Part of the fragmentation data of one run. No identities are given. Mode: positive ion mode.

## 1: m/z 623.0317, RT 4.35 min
tall (> 25 %):
393.964 / 475.990 / 477.986 / 540.004 / 558.015 / 623.032
medium (5–25 %):
331.944 / 413.971 / 415.966 / 455.983

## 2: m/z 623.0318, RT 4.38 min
tall (> 25 %):
477.985 / 540.004 / 558.015 / 623.031
medium (5–25 %):
331.945 / 393.963 / 413.971 / 415.967 / 455.983 / 475.990

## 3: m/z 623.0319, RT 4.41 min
tall (> 25 %):
477.985 / 540.004 / 558.015 / 623.032
medium (5–25 %):
331.945 / 393.964 / 413.971 / 415.967 / 455.982 / 475.989

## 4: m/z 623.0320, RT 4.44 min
tall (> 25 %):
393.964 / 475.990 / 477.985 / 540.004 / 558.015 / 623.032
medium (5–25 %):
331.944 / 413.972 / 415.967 / 455.983

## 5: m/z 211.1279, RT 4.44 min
tall (> 25 %):
70.036 / 86.070 / 98.034 / 114.068 / 138.106 / 154.053 / 211.129
medium (5–25 %):
148.992 / 166.103 / 183.131

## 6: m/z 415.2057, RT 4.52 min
tall (> 25 %):
119.062
medium (5–25 %):
107.060 / 120.065 / 135.058
short (≤ 5 %):
91.028 / 103.029 / 104.038 / 117.045 / 133.043 / 136.062

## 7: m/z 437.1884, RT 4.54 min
tall (> 25 %):
437.188
medium (5–25 %):
397.175
short (≤ 5 %):
129.077 / 148.989 / 246.966 / 303.112 / 375.190 / 398.175 / 415.184 / 435.194

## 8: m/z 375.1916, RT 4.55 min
tall (> 25 %):
343.164 / 358.188 / 359.191 / 375.190
medium (5–25 %):
179.033 / 211.063 / 302.122 / 319.127 / 344.167 / 360.191

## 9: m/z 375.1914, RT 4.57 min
tall (> 25 %):
343.164 / 358.188 / 359.191 / 375.191
medium (5–25 %):
179.034 / 211.062 / 302.124 / 319.126 / 344.166 / 360.183

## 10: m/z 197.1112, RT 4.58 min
tall (> 25 %):
70.036 / 98.034 / 124.089 / 154.054 / 197.110
medium (5–25 %):
98.949 / 121.005 / 141.117 / 153.045 / 169.113

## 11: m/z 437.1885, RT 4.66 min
tall (> 25 %):
437.187
medium (5–25 %):
130.978 / 303.111
short (≤ 5 %):
120.056 / 148.991 / 179.088 / 299.245

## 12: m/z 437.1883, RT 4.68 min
tall (> 25 %):
303.108 / 437.187
medium (5–25 %):
229.143 / 299.246
short (≤ 5 %):
130.976 / 289.122

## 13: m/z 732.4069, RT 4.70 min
tall (> 25 %):
377.012 / 622.032 / 644.010
medium (5–25 %):
115.062 / 130.979 / 148.991 / 167.002 / 226.104 / 386.015 / 645.019

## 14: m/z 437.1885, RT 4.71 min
tall (> 25 %):
437.188
medium (5–25 %):
115.062 / 148.993 / 169.113 / 211.126 / 303.109 / 435.324

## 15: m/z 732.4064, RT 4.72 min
tall (> 25 %):
130.979 / 377.009 / 622.026 / 644.010
medium (5–25 %):
115.012 / 148.991 / 167.003 / 496.277 / 623.030 / 645.015

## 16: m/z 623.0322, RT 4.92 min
tall (> 25 %):
393.964 / 477.985 / 540.004 / 558.014 / 623.031
medium (5–25 %):
331.944 / 413.971 / 415.966 / 455.983 / 475.990

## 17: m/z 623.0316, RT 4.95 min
tall (> 25 %):
393.964 / 475.990 / 477.985 / 540.004 / 558.015 / 623.031
medium (5–25 %):
331.945 / 413.970 / 415.966 / 455.983

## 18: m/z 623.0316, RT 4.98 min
tall (> 25 %):
477.985 / 540.004 / 558.014 / 623.032
medium (5–25 %):
331.944 / 393.964 / 413.970 / 415.967 / 455.983 / 475.990

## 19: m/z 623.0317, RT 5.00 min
tall (> 25 %):
477.986 / 540.004 / 558.015 / 623.032
medium (5–25 %):
331.944 / 393.965 / 413.971 / 415.967 / 455.984 / 475.990

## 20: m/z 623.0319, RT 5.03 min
tall (> 25 %):
477.986 / 540.005 / 558.015 / 623.032
medium (5–25 %):
331.944 / 393.964 / 413.970 / 415.968 / 455.982 / 475.990

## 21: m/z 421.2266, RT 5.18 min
tall (> 25 %):
130.979 / 146.962 / 148.991 / 167.002 / 221.040 / 321.137 / 419.174 / 421.224
medium (5–25 %):
112.967 / 393.963

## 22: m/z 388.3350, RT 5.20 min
tall (> 25 %):
132.079 / 283.251
medium (5–25 %):
88.049 / 114.067 / 133.082 / 150.091 / 284.254 / 388.334
short (≤ 5 %):
148.992 / 225.027

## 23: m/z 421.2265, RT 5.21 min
tall (> 25 %):
112.966 / 130.979 / 148.991 / 167.004 / 393.965
medium (5–25 %):
82.954 / 125.972 / 129.079 / 331.942 / 362.256

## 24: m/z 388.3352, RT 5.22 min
tall (> 25 %):
132.079 / 283.251
medium (5–25 %):
88.049 / 114.067 / 284.254 / 388.335
short (≤ 5 %):
70.036 / 133.082 / 150.091 / 285.257

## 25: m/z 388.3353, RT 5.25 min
tall (> 25 %):
132.079 / 225.028 / 283.252
medium (5–25 %):
114.067 / 133.085 / 223.048 / 226.027 / 284.255 / 299.048 / 388.333

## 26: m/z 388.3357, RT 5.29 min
tall (> 25 %):
132.079 / 223.048 / 225.028 / 283.252 / 299.052
medium (5–25 %):
207.017 / 226.028 / 227.009 / 281.040 / 284.252

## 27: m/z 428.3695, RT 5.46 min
tall (> 25 %):
309.268
medium (5–25 %):
310.271 / 428.367
short (≤ 5 %):
81.040 / 123.096 / 301.098 / 311.282

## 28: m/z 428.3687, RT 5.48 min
tall (> 25 %):
309.269
medium (5–25 %):
310.269 / 428.368
short (≤ 5 %):
81.041

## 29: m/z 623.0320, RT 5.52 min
tall (> 25 %):
475.989 / 477.985 / 540.004 / 558.015 / 623.031
medium (5–25 %):
331.944 / 393.963 / 413.971 / 415.967 / 455.983

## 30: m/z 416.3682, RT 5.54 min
tall (> 25 %):
283.252 / 297.267 / 298.272
medium (5–25 %):
284.255 / 416.370
short (≤ 5 %):
299.274

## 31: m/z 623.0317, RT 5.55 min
tall (> 25 %):
393.964 / 477.986 / 540.004 / 558.016 / 623.031
medium (5–25 %):
331.944 / 413.971 / 415.966 / 455.982 / 475.989

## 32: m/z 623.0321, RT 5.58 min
tall (> 25 %):
477.986 / 540.004 / 558.015 / 623.032
medium (5–25 %):
331.945 / 393.964 / 413.971 / 415.968 / 455.984 / 475.990

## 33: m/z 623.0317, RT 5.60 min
tall (> 25 %):
477.985 / 540.004 / 558.014 / 623.031
medium (5–25 %):
331.944 / 393.964 / 413.971 / 415.966 / 455.983 / 475.990

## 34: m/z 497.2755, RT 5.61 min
tall (> 25 %):
441.214 / 497.278
medium (5–25 %):
442.215
short (≤ 5 %):
385.146

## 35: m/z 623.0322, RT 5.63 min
tall (> 25 %):
393.964 / 475.990 / 477.985 / 540.003 / 558.016 / 623.031
medium (5–25 %):
331.944 / 413.971 / 415.967 / 455.983

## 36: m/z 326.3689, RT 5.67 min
tall (> 25 %):
186.204 / 326.368
short (≤ 5 %):
184.188 / 185.192 / 187.208

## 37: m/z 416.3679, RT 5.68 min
tall (> 25 %):
132.079 / 311.284 / 312.287
medium (5–25 %):
88.049 / 114.068 / 133.083 / 150.091 / 416.368
short (≤ 5 %):
70.036 / 251.034

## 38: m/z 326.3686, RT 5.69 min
tall (> 25 %):
186.204 / 326.369
short (≤ 5 %):
83.058 / 184.187 / 185.192 / 187.206

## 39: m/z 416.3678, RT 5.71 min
tall (> 25 %):
132.080 / 311.284 / 312.288
medium (5–25 %):
88.048 / 114.067 / 133.082 / 150.092 / 416.366
short (≤ 5 %):
251.033 / 313.296

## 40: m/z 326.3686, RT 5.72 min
tall (> 25 %):
186.203 / 326.368
short (≤ 5 %):
85.074 / 120.055 / 184.190 / 185.188 / 187.207

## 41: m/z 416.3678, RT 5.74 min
tall (> 25 %):
132.080 / 311.284
medium (5–25 %):
114.067 / 150.092 / 312.288 / 416.367
short (≤ 5 %):
70.034 / 88.049 / 133.082 / 313.294

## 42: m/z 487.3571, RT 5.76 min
tall (> 25 %):
487.356
medium (5–25 %):
128.932 / 283.254 / 363.154 / 485.109
short (≤ 5 %):
290.933 / 307.114

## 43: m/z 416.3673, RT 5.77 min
tall (> 25 %):
132.079 / 311.284
medium (5–25 %):
114.069 / 133.084 / 150.090 / 312.288 / 416.366
short (≤ 5 %):
119.063 / 313.287

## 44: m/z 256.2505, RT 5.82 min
tall (> 25 %):
256.251
medium (5–25 %):
88.048 / 102.066 / 130.980 / 144.116
short (≤ 5 %):
86.072 / 100.049 / 130.098

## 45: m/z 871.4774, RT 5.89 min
tall (> 25 %):
274.957 / 299.247 / 573.219
medium (5–25 %):
300.251 / 574.223 / 871.478
short (≤ 5 %):
243.217 / 256.947 / 275.960 / 575.231

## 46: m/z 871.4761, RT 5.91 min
tall (> 25 %):
274.957 / 299.248 / 573.221
medium (5–25 %):
256.945 / 300.252 / 574.221 / 871.475
short (≤ 5 %):
275.963 / 575.217 / 869.486

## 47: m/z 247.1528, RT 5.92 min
tall (> 25 %):
124.064
medium (5–25 %):
120.058 / 130.978 / 148.066 / 154.052 / 165.095
short (≤ 5 %):
107.035 / 125.067

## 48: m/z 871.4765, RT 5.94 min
tall (> 25 %):
274.957 / 299.248 / 573.219
medium (5–25 %):
256.946 / 300.249 / 574.225 / 575.220 / 871.475
short (≤ 5 %):
243.217 / 275.963

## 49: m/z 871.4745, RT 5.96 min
tall (> 25 %):
274.957 / 299.246 / 573.220
medium (5–25 %):
300.250 / 555.208 / 574.221 / 871.474
short (≤ 5 %):
256.943 / 301.252 / 483.229

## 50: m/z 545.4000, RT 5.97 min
tall (> 25 %):
545.400
medium (5–25 %):
123.091 / 483.231 / 484.237 / 493.997
short (≤ 5 %):
233.106

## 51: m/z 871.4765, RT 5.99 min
tall (> 25 %):
274.957 / 299.248 / 573.218
medium (5–25 %):
300.252 / 574.224 / 871.477
short (≤ 5 %):
256.943 / 276.962 / 348.999 / 575.224

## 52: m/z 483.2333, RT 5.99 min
tall (> 25 %):
142.916 / 483.231
medium (5–25 %):
144.918 / 481.244
short (≤ 5 %):
160.937 / 329.229

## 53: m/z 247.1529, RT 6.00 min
tall (> 25 %):
120.057 / 124.064 / 148.066
medium (5–25 %):
70.037 / 107.036 / 125.067 / 154.052 / 165.094
short (≤ 5 %):
98.035

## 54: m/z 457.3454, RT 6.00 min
tall (> 25 %):
457.346

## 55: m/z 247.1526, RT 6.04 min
tall (> 25 %):
124.064 / 148.066
medium (5–25 %):
70.036 / 83.034 / 103.030 / 107.036 / 120.057 / 149.073 / 154.055

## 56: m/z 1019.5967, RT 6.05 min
tall (> 25 %):
127.017 / 145.028 / 173.003 / 182.986 / 225.002 / 281.032 / 299.042 / 317.053 / 443.087 / 685.450

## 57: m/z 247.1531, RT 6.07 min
tall (> 25 %):
124.064
medium (5–25 %):
107.035 / 120.058 / 125.067 / 148.066 / 154.054 / 165.094
short (≤ 5 %):
172.091

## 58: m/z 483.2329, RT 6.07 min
tall (> 25 %):
142.917 / 483.234
medium (5–25 %):
160.930 / 480.217 / 481.284

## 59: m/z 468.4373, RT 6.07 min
tall (> 25 %):
311.286 / 312.286 / 368.343 / 369.349 / 468.438
medium (5–25 %):
102.065 / 123.095 / 328.312
short (≤ 5 %):
329.308 / 412.379

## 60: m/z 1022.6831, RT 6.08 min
tall (> 25 %):
127.016 / 173.002 / 182.986 / 299.042 / 441.266 / 443.087 / 582.409 / 685.449 / 686.455 / 1022.683

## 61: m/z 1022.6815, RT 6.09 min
tall (> 25 %):
127.016 / 173.001 / 227.161 / 299.041 / 441.265 / 469.324 / 582.410 / 685.451 / 686.457 / 1022.682

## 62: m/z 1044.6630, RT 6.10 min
tall (> 25 %):
1044.664
medium (5–25 %):
1041.580 / 1042.578
short (≤ 5 %):
501.089 / 725.522 / 726.529 / 799.340 / 887.577 / 949.531 / 1042.389

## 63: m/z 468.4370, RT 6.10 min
tall (> 25 %):
311.285 / 368.343 / 369.348 / 468.435
medium (5–25 %):
102.066 / 128.083 / 312.289 / 328.312 / 370.353
short (≤ 5 %):
267.265

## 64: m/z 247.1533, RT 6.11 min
tall (> 25 %):
124.064
medium (5–25 %):
98.034 / 107.032 / 120.057 / 125.065 / 148.066 / 154.053
short (≤ 5 %):
103.027

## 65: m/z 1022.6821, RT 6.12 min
tall (> 25 %):
173.002 / 227.161 / 299.042 / 338.223 / 441.266 / 469.322 / 582.409 / 685.451 / 686.452 / 1022.681

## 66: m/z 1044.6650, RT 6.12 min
tall (> 25 %):
1044.663
medium (5–25 %):
1041.578 / 1042.584
short (≤ 5 %):
299.245 / 321.027 / 501.088 / 707.446 / 725.523 / 726.530 / 800.481

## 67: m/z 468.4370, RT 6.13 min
tall (> 25 %):
311.283 / 368.344 / 468.435
medium (5–25 %):
102.066 / 312.287 / 328.310 / 369.348
short (≤ 5 %):
95.059 / 195.078

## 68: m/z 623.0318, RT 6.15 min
tall (> 25 %):
393.964 / 477.986 / 540.004 / 558.016 / 623.032
medium (5–25 %):
331.945 / 413.970 / 415.967 / 455.983 / 475.990

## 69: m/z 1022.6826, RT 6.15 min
tall (> 25 %):
127.016 / 173.002 / 182.987 / 299.043 / 338.221 / 441.265 / 443.091 / 469.323 / 685.450 / 1022.680

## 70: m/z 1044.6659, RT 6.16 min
tall (> 25 %):
1041.582 / 1044.665
medium (5–25 %):
725.516 / 1042.586
short (≤ 5 %):
321.019 / 339.036 / 501.099 / 726.527 / 887.581

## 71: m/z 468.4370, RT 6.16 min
tall (> 25 %):
311.284 / 368.344 / 468.438
medium (5–25 %):
102.064 / 312.294 / 328.312 / 369.350
short (≤ 5 %):
84.054

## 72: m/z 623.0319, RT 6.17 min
tall (> 25 %):
393.964 / 477.985 / 540.004 / 558.015 / 623.032
medium (5–25 %):
331.944 / 413.970 / 415.966 / 455.984 / 475.990

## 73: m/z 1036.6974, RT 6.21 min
tall (> 25 %):
227.161 / 441.266 / 596.426 / 685.452 / 686.453 / 1036.695
medium (5–25 %):
328.175 / 352.241 / 483.339 / 554.353

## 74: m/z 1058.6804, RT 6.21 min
tall (> 25 %):
1058.680
short (≤ 5 %):
707.439 / 915.451

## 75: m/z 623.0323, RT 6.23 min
tall (> 25 %):
477.984 / 540.004 / 558.015 / 623.031
medium (5–25 %):
331.944 / 393.963 / 413.971 / 415.966 / 455.982 / 475.989

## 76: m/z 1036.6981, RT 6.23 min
tall (> 25 %):
227.161 / 352.240 / 441.266 / 465.328 / 483.340 / 596.427 / 685.450 / 686.454 / 1036.698
medium (5–25 %):
328.178

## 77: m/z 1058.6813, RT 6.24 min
tall (> 25 %):
1058.679
short (≤ 5 %):
707.437 / 814.498

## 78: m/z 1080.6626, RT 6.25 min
tall (> 25 %):
1080.664
medium (5–25 %):
1062.652
short (≤ 5 %):
729.419 / 1076.668

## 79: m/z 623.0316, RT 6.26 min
tall (> 25 %):
477.985 / 540.003 / 558.015 / 623.031
medium (5–25 %):
331.944 / 393.964 / 413.970 / 415.966 / 455.983 / 475.990

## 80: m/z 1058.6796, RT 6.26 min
tall (> 25 %):
1058.679
short (≤ 5 %):
707.422 / 814.501 / 815.512

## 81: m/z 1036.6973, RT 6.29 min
tall (> 25 %):
227.161 / 328.177 / 352.241 / 441.265 / 483.339 / 685.449 / 686.456 / 1036.695
medium (5–25 %):
465.325 / 596.423

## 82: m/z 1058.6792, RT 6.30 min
tall (> 25 %):
1058.680
short (≤ 5 %):
523.472 / 708.446 / 887.572 / 915.441 / 916.438

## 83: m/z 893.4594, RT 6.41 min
tall (> 25 %):
278.928 / 299.248 / 577.193 / 595.201 / 893.460
medium (5–25 %):
296.943 / 300.251 / 423.183 / 515.233 / 596.209

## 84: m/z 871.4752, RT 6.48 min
tall (> 25 %):
274.957 / 299.247 / 573.218 / 574.220
medium (5–25 %):
194.985 / 256.945 / 300.251 / 555.208 / 575.225 / 871.474

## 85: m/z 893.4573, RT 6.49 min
tall (> 25 %):
278.927 / 299.247 / 595.202 / 893.456
medium (5–25 %):
423.178 / 515.231 / 516.238 / 577.193 / 593.555 / 596.205

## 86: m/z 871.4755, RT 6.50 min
tall (> 25 %):
274.956 / 299.248 / 573.218
medium (5–25 %):
256.944 / 300.249 / 555.209 / 574.223 / 575.221 / 871.472
short (≤ 5 %):
194.985

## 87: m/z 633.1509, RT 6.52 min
tall (> 25 %):
633.149
short (≤ 5 %):
107.063 / 184.872 / 225.027 / 227.023 / 300.050 / 355.058 / 357.059 / 489.384 / 631.492

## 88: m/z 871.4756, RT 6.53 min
tall (> 25 %):
274.958 / 299.247 / 573.219
medium (5–25 %):
256.945 / 300.250 / 555.208 / 574.221 / 575.225 / 871.474
short (≤ 5 %):
176.973

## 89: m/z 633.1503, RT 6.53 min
tall (> 25 %):
633.152
medium (5–25 %):
357.061 / 467.409 / 631.494
short (≤ 5 %):
285.999 / 356.064 / 361.015 / 373.086 / 489.389 / 631.446

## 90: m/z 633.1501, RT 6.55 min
tall (> 25 %):
633.150
medium (5–25 %):
357.060
short (≤ 5 %):
224.052 / 225.043 / 299.051 / 300.048 / 355.060 / 356.062 / 631.434 / 631.497

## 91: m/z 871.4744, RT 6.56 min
tall (> 25 %):
274.957 / 299.248 / 573.219 / 574.222
medium (5–25 %):
256.945 / 300.250 / 555.211 / 871.475
short (≤ 5 %):
348.997 / 575.223

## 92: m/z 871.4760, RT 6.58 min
tall (> 25 %):
274.957 / 299.247 / 573.219
medium (5–25 %):
256.946 / 300.251 / 348.998 / 555.208 / 574.222 / 871.476
short (≤ 5 %):
401.199

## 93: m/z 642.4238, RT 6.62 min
tall (> 25 %):
642.423
medium (5–25 %):
255.219 / 283.252 / 284.254 / 640.588
short (≤ 5 %):
223.087 / 311.284 / 312.287 / 639.297 / 639.397

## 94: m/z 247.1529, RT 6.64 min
tall (> 25 %):
124.064
medium (5–25 %):
83.033 / 107.036 / 120.058 / 125.068 / 148.067 / 154.051 / 165.094
short (≤ 5 %):
103.031 / 189.094

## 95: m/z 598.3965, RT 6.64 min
tall (> 25 %):
598.397
medium (5–25 %):
312.315 / 596.595
short (≤ 5 %):
144.057 / 172.962 / 184.873 / 311.285 / 558.016 / 595.295 / 595.583

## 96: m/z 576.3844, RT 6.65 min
tall (> 25 %):
576.383
short (≤ 5 %):
166.072 / 184.872 / 188.087 / 200.937 / 573.446 / 574.449

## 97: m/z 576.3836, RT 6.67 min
tall (> 25 %):
576.383
short (≤ 5 %):
123.020 / 573.305 / 573.447 / 574.442

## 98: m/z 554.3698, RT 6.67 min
tall (> 25 %):
554.369
medium (5–25 %):
551.627 / 552.631
short (≤ 5 %):
133.063 / 177.096 / 197.058 / 311.288 / 467.222 / 550.626 / 551.354

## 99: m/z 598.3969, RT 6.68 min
tall (> 25 %):
598.397
medium (5–25 %):
596.600
short (≤ 5 %):
144.054 / 252.863 / 265.125 / 309.161 / 311.293 / 312.317

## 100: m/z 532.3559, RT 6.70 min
tall (> 25 %):
532.357
medium (5–25 %):
495.298
short (≤ 5 %):
89.033 / 282.271 / 377.185 / 417.255 / 473.317 / 496.303 / 529.406 / 530.387

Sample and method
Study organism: Skin microbe isolates
Instrument: impact HD
Study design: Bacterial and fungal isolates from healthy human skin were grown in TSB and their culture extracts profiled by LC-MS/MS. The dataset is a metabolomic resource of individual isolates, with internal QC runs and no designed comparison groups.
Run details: extract: SPE HLB, 100% MeOH elution; material: culture extract of skin isolate; setting: human skin isolate; medium: TSB
Title: Human Skin Microbiome Isolates
